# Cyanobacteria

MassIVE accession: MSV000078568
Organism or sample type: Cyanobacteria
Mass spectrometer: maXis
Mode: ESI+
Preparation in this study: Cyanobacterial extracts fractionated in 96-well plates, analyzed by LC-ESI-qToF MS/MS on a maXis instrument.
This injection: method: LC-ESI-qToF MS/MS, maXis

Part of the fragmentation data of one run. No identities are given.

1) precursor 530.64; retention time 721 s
<peaks>
530.53, 100
226.95, 79
528.54, 21
362.93, 15
158.96, 14
266.15, 13
466.24, 11
315.23, 11
227.96, 9
367.25, 9
368.25, 9
118.49, 9
234.12, 9
530.64, 9
527.49, 8
184.11, 8
433.32, 8
510.51, 8
530.42, 8
312.19, 8
310.22, 7
325.38, 7
</peaks>

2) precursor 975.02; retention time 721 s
<peaks>
226.95, 100
362.92, 86
430.91, 37
838.84, 36
566.89, 24
770.86, 24
702.86, 23
494.56, 21
294.94, 16
158.96, 14
495.56, 12
868.82, 11
107.69, 10
634.86, 10
227.96, 9
227.18, 9
975.32, 9
234.15, 9
336.92, 9
906.83, 9
472.78, 8
707.53, 8
</peaks>

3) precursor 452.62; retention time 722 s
<peaks>
452.52, 100
452.48, 20
259.02, 16
411.26, 9
242.29, 9
385.18, 9
409.15, 9
235.14, 8
452.81, 8
320.86, 8
228.23, 8
383.00, 8
259.27, 7
452.45, 7
180.98, 7
256.30, 7
396.26, 7
450.28, 7
362.93, 7
252.87, 6
451.06, 6
226.96, 6
</peaks>

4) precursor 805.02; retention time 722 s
<peaks>
226.95, 100
498.90, 28
362.93, 22
702.85, 21
430.91, 20
803.48, 15
227.96, 15
363.93, 15
566.89, 15
146.11, 14
437.21, 13
90.98, 12
530.83, 11
352.88, 11
183.10, 11
268.30, 10
148.13, 10
801.69, 10
70.99, 10
158.96, 10
634.86, 10
610.91, 9
</peaks>

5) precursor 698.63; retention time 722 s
<peaks>
226.95, 100
430.91, 54
698.48, 43
566.89, 32
362.92, 25
698.99, 25
158.96, 19
294.94, 17
695.54, 16
498.90, 13
698.65, 10
425.12, 10
352.38, 10
500.90, 10
698.73, 9
321.15, 9
498.31, 9
696.47, 9
248.10, 9
565.81, 9
385.20, 8
239.12, 8
</peaks>

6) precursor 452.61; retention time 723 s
<peaks>
452.52, 100
226.95, 11
386.18, 9
291.27, 7
352.81, 7
108.95, 7
216.93, 7
232.13, 6
371.17, 6
159.12, 6
452.30, 6
144.58, 6
392.31, 6
452.80, 6
370.81, 6
382.94, 6
242.28, 5
252.87, 5
228.27, 5
317.09, 5
414.28, 5
438.63, 5
</peaks>

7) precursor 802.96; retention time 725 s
<peaks>
226.95, 100
158.96, 34
430.91, 28
362.92, 26
498.91, 18
566.89, 17
364.93, 13
634.85, 12
158.87, 12
225.10, 12
228.95, 12
294.94, 11
432.92, 10
503.26, 10
211.21, 10
770.86, 10
148.96, 10
245.11, 10
414.78, 9
496.82, 9
800.58, 9
456.35, 8
</peaks>

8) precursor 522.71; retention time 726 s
<peaks>
522.59, 100
270.31, 5
520.58, 5
158.96, 4
480.51, 3
522.52, 2
150.09, 2
522.40, 2
271.03, 2
283.50, 2
229.81, 2
367.25, 2
376.30, 2
271.31, 2
313.33, 2
436.74, 2
252.87, 2
409.35, 2
374.96, 2
298.35, 2
478.53, 2
226.95, 2
</peaks>

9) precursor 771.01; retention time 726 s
<peaks>
226.95, 100
498.90, 57
430.91, 51
158.96, 44
566.89, 36
634.87, 25
362.92, 22
347.41, 20
702.87, 13
554.36, 12
160.96, 9
703.89, 9
623.70, 8
498.97, 8
227.96, 8
346.18, 7
432.92, 7
655.38, 6
628.48, 6
93.17, 6
301.97, 6
474.07, 6
</peaks>

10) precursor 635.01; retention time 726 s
<peaks>
226.95, 100
158.96, 69
362.93, 56
430.91, 45
498.90, 27
633.41, 17
294.94, 16
90.98, 15
431.92, 12
577.43, 9
632.48, 8
366.91, 8
433.93, 7
500.92, 7
374.25, 7
420.88, 7
574.94, 7
294.15, 6
483.53, 6
277.17, 6
365.93, 6
499.89, 6
</peaks>

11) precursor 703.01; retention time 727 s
<peaks>
430.91, 100
226.95, 82
362.92, 46
566.88, 22
498.90, 20
158.96, 16
294.93, 10
431.91, 8
699.98, 7
634.87, 6
699.48, 6
698.99, 5
702.86, 5
495.56, 4
669.45, 4
495.28, 4
669.97, 4
701.39, 4
345.24, 4
415.42, 3
265.96, 3
164.92, 3
</peaks>

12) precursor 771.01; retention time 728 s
<peaks>
226.95, 100
430.91, 58
498.90, 47
158.96, 31
362.93, 26
634.88, 26
566.89, 22
294.94, 18
147.12, 11
227.95, 11
499.90, 11
702.86, 10
432.92, 10
227.00, 8
585.31, 8
428.89, 7
634.96, 7
771.35, 7
437.18, 7
208.35, 7
165.05, 7
584.22, 7
</peaks>

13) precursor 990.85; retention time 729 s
<peaks>
591.26, 100
869.56, 62
870.56, 52
226.95, 46
871.56, 45
592.26, 29
480.55, 22
430.91, 19
719.85, 18
559.24, 16
531.24, 16
152.09, 15
558.22, 14
242.92, 14
386.89, 14
378.76, 12
592.39, 12
839.84, 12
160.30, 11
294.94, 11
499.89, 11
575.27, 11
</peaks>

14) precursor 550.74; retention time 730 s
<peaks>
550.62, 100
508.54, 20
548.57, 15
550.74, 9
282.31, 9
180.99, 8
256.26, 8
295.12, 7
480.50, 7
226.25, 7
226.95, 7
506.58, 7
547.43, 6
548.61, 6
156.13, 6
419.01, 6
447.36, 6
477.64, 6
471.03, 6
548.33, 5
548.86, 5
200.95, 5
</peaks>

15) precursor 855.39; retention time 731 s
<peaks>
855.21, 100
226.95, 24
362.93, 10
430.91, 9
855.69, 8
855.78, 8
853.67, 7
852.54, 7
292.96, 7
651.72, 7
853.55, 7
215.11, 7
447.91, 6
431.93, 6
585.46, 6
719.86, 6
723.75, 6
119.08, 6
836.65, 6
159.96, 6
517.89, 5
650.75, 5
</peaks>

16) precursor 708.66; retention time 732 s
<peaks>
495.26, 100
708.51, 91
663.45, 83
551.32, 65
664.45, 53
439.20, 43
552.33, 40
496.27, 37
607.39, 21
440.21, 17
665.46, 15
608.39, 15
497.27, 11
158.96, 10
289.09, 10
553.33, 9
362.92, 8
554.36, 8
607.34, 8
706.12, 8
404.91, 7
304.91, 7
</peaks>

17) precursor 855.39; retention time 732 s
<peaks>
855.20, 100
226.95, 27
853.66, 26
430.91, 12
216.92, 10
851.59, 9
362.92, 9
583.88, 8
204.31, 8
629.04, 8
196.09, 8
853.20, 7
110.11, 7
447.91, 7
189.14, 7
447.13, 7
853.55, 7
307.20, 7
647.76, 7
719.77, 7
303.18, 7
389.23, 7
</peaks>

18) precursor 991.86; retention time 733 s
<peaks>
591.26, 100
226.95, 69
869.55, 56
870.57, 43
592.26, 27
559.23, 26
430.91, 21
362.92, 20
871.57, 20
593.26, 20
566.90, 18
325.16, 14
685.43, 14
284.97, 12
590.24, 11
245.94, 11
227.95, 10
519.22, 10
495.56, 10
316.06, 9
531.23, 9
902.81, 9
</peaks>

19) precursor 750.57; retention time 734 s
<peaks>
709.38, 100
710.38, 44
711.38, 38
685.43, 18
712.38, 17
693.34, 5
686.44, 4
694.35, 4
713.38, 3
750.41, 3
695.34, 3
226.95, 3
653.31, 2
</peaks>

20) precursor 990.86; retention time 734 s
<peaks>
591.26, 100
869.55, 46
531.23, 45
870.56, 33
226.95, 23
685.43, 22
592.26, 22
871.56, 17
447.91, 17
326.88, 16
532.24, 13
921.73, 12
838.83, 12
385.19, 11
559.24, 11
686.44, 11
189.02, 10
859.84, 10
325.23, 10
872.56, 10
326.32, 9
430.91, 9
</peaks>

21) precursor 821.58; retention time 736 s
<peaks>
685.44, 100
686.44, 43
226.95, 29
161.11, 18
687.43, 14
430.90, 8
821.59, 7
157.09, 6
686.61, 6
294.93, 6
301.17, 6
430.96, 6
482.87, 6
162.13, 6
244.08, 6
389.88, 6
686.51, 6
158.15, 5
423.26, 5
242.93, 5
362.94, 5
488.34, 5
</peaks>

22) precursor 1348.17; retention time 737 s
<peaks>
685.43, 100
686.44, 34
1347.88, 12
687.43, 10
226.95, 6
430.92, 3
1200.82, 3
1343.74, 3
688.43, 3
1125.83, 3
1195.25, 3
1297.17, 3
1187.75, 3
147.69, 2
398.13, 2
1043.83, 2
158.96, 2
473.32, 2
499.92, 2
688.55, 2
696.47, 2
1346.17, 2
</peaks>

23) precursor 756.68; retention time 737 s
<peaks>
712.38, 100
711.38, 61
685.43, 58
713.39, 45
686.44, 34
756.53, 19
753.42, 17
754.42, 14
757.03, 13
687.44, 9
688.44, 8
714.38, 8
226.95, 6
430.91, 5
663.46, 4
135.01, 4
752.39, 4
739.16, 3
692.15, 3
709.03, 3
667.55, 3
424.29, 3
</peaks>

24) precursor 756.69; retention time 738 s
<peaks>
712.38, 100
713.39, 42
711.38, 35
685.44, 33
757.03, 19
686.44, 15
756.53, 13
753.42, 11
754.43, 8
687.44, 7
226.95, 7
714.39, 5
710.38, 5
158.97, 4
216.92, 4
686.61, 3
687.60, 3
94.07, 3
756.75, 3
483.40, 2
517.23, 2
664.88, 2
</peaks>

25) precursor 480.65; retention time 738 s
<peaks>
480.55, 100
256.26, 12
480.50, 12
216.93, 9
212.24, 8
413.22, 7
441.29, 7
467.09, 7
170.45, 7
257.27, 7
456.83, 7
382.12, 7
270.31, 6
478.16, 6
157.09, 6
238.25, 6
351.97, 6
447.82, 6
371.16, 6
398.96, 6
447.06, 5
475.23, 5
</peaks>

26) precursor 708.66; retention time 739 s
<peaks>
663.45, 100
708.51, 95
495.27, 46
551.33, 37
664.46, 29
496.27, 13
705.43, 13
607.39, 12
665.46, 12
439.20, 10
226.95, 8
552.33, 7
706.43, 6
608.39, 5
440.20, 5
497.27, 3
704.43, 3
430.91, 2
371.16, 2
362.93, 2
</peaks>

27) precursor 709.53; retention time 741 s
<peaks>
495.26, 100
663.45, 87
551.33, 71
709.52, 59
496.27, 57
664.46, 43
607.39, 33
552.33, 31
439.20, 21
709.38, 20
706.42, 18
497.27, 14
371.16, 12
665.47, 11
226.95, 11
705.42, 9
706.48, 9
383.13, 9
440.21, 9
553.32, 8
346.16, 7
707.41, 6
</peaks>

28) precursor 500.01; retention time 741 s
<peaks>
226.95, 100
362.93, 15
496.57, 15
158.96, 13
497.58, 11
294.94, 6
230.81, 4
81.43, 4
359.22, 4
349.21, 4
62.47, 4
235.09, 4
496.68, 4
345.28, 4
282.84, 4
367.07, 3
83.02, 3
496.84, 3
90.97, 3
124.48, 3
497.32, 3
457.34, 3
</peaks>

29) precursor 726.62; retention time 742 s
<peaks>
685.44, 100
686.44, 39
687.44, 12
688.44, 3
</peaks>

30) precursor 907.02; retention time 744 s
<peaks>
226.95, 100
362.92, 58
634.87, 34
566.89, 31
430.91, 26
770.86, 20
702.87, 16
294.94, 16
158.96, 15
363.93, 12
242.29, 9
340.98, 9
431.93, 9
635.87, 9
503.06, 9
567.89, 8
581.27, 8
343.15, 8
473.24, 8
904.58, 8
575.49, 7
623.28, 7
</peaks>

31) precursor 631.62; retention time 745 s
<peaks>
226.95, 100
362.93, 98
430.91, 64
158.96, 53
631.49, 22
498.90, 18
631.44, 17
294.93, 12
631.30, 11
158.01, 10
221.32, 9
360.25, 9
499.01, 9
57.78, 9
543.37, 9
400.69, 9
425.88, 9
303.99, 9
352.10, 8
467.79, 8
425.08, 8
165.14, 8
</peaks>

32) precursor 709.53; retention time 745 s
<peaks>
663.45, 100
495.26, 74
709.52, 70
664.46, 67
709.37, 36
551.33, 29
552.33, 21
226.95, 20
705.45, 16
496.27, 14
607.39, 14
705.43, 10
706.43, 10
666.46, 10
430.91, 10
440.20, 9
643.12, 9
289.09, 9
707.13, 8
664.91, 8
371.16, 8
362.92, 7
</peaks>

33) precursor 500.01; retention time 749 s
<peaks>
226.95, 100
158.96, 16
497.58, 13
362.92, 12
227.96, 8
294.93, 7
496.57, 6
252.88, 5
430.91, 5
498.38, 4
388.85, 4
498.02, 4
80.50, 4
184.89, 4
53.71, 4
90.97, 3
160.05, 3
466.32, 3
63.25, 3
395.11, 3
73.20, 3
228.96, 3
</peaks>

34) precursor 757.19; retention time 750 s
<peaks>
712.39, 100
713.38, 45
757.03, 25
757.54, 24
226.95, 19
362.93, 10
216.92, 10
754.41, 10
711.39, 10
158.96, 10
714.39, 9
753.41, 8
687.45, 8
556.80, 7
90.52, 7
536.62, 6
420.88, 6
294.94, 6
305.17, 6
643.43, 6
352.91, 6
411.19, 6
</peaks>
